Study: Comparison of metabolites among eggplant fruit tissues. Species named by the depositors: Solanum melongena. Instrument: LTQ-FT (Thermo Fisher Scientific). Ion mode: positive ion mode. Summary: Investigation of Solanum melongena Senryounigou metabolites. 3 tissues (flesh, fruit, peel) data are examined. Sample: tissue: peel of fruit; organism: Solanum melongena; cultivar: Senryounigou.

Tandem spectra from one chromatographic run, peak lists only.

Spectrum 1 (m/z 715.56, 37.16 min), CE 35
516.47 1
517.45 1
534.41 16
535.39 5
552.26 5
573.51 16
574.58 6
575.64 2
696.44 100
697.45 34

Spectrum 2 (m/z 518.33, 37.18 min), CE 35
184.03 100
185.13 5
500.37 49
501.44 15

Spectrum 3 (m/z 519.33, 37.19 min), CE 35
184.07 100
185.14 5
500.37 49
501.45 16
502.47 2

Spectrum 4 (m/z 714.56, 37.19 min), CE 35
516.58 3
534.48 15
552.16 2
573.46 15
574.52 6
601.65 1
696.37 100
697.40 2

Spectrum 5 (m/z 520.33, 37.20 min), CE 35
184.11 100
185.11 7
186.18 1
500.37 55
501.41 17
502.41 2

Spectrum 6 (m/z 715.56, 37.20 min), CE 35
516.42 2
517.60 1
534.40 16
535.48 5
552.22 5
573.48 16
574.55 7
575.65 2
696.40 100
697.46 38

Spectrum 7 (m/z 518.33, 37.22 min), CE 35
184.10 100
185.21 5
500.39 49
501.43 11

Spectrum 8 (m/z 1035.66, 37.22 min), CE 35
500.40 49
501.48 9
518.32 100
519.38 20
532.41 4
533.21 1
701.30 10
702.43 2
977.63 1

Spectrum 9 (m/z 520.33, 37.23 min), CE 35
184.08 100
185.09 9
186.04 1
500.34 51
501.38 20
502.51 3

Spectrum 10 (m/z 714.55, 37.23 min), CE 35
516.48 1
534.50 17
551.92 3
573.50 19
574.60 7
601.58 1
696.39 100
697.54 2

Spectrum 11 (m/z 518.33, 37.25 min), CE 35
184.07 100
185.23 4
500.38 51
501.41 11

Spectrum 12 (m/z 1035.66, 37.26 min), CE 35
500.38 50
501.38 10
518.35 100
519.46 28
532.24 5
533.44 4
642.35 3
701.30 11
702.30 2
976.30 2
977.54 2

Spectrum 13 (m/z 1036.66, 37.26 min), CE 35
500.38 44
501.39 9
502.51 2
518.26 100
519.35 23
520.33 2
532.28 5
533.39 1
642.33 1
701.21 8
702.31 4

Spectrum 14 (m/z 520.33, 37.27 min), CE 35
184.12 100
185.10 8
500.38 53
501.42 16
502.49 2

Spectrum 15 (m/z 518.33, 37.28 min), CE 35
184.15 100
185.17 5
500.36 48
501.36 14

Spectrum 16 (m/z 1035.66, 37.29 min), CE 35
500.43 54
501.46 9
518.31 100
519.41 19
532.38 6
701.20 9
976.48 2

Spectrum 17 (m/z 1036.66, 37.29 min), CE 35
308.21 1
441.29 2
500.38 46
501.49 9
502.47 1
518.35 100
519.32 27
520.37 5
532.48 9
624.44 1
642.29 3
701.29 10
702.42 3
977.39 1

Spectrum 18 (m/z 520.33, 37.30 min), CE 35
184.06 100
185.07 7
500.43 53
501.38 15
502.41 3

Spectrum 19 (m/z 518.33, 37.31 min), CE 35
184.23 100
185.23 5
500.39 44
501.49 11

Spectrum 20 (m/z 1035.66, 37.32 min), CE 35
308.10 1
500.43 50
501.42 9
518.27 100
519.41 23
532.39 12
533.44 1
701.30 11
702.27 4
976.44 2

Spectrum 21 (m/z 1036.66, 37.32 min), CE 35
441.29 1
500.44 42
501.45 11
502.39 2
518.30 100
519.34 22
520.41 4
532.20 5
532.86 2
533.54 2
642.29 2
701.27 11
702.36 4
723.42 2
931.52 1
977.17 2

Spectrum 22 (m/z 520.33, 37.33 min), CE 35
184.07 100
185.13 7
186.16 1
500.42 51
501.41 17
502.42 4

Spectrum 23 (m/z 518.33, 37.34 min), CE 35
184.11 100
185.16 5
500.35 45
501.45 9

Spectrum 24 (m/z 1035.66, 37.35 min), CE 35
500.44 44
501.42 12
518.35 100
519.29 20
532.32 6
642.48 2
684.32 1
701.42 14
702.41 2
976.50 2
977.64 1

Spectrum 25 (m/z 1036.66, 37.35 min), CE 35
500.36 50
501.41 12
502.58 1
518.31 100
519.38 25
520.35 3
532.43 5
642.34 1
701.34 10
702.31 2
976.71 2

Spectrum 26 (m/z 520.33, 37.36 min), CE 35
184.07 100
185.11 7
500.36 51
501.42 19
502.51 2

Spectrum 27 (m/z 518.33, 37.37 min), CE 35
184.05 100
185.20 5
500.39 53
501.43 13

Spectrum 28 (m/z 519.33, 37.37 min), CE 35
184.07 100
185.10 5
500.39 56
501.39 13
502.47 2

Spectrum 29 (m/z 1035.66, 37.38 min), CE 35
500.40 57
501.38 13
518.30 100
519.33 19
532.37 5
533.48 2
556.18 1
642.14 1
701.26 13
976.31 1
977.26 2

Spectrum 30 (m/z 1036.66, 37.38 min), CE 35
500.39 51
501.39 11
518.27 100
519.39 29
520.31 1
532.38 7
640.70 1
701.36 7
702.36 3
726.51 1
943.27 2
976.56 2
977.75 1
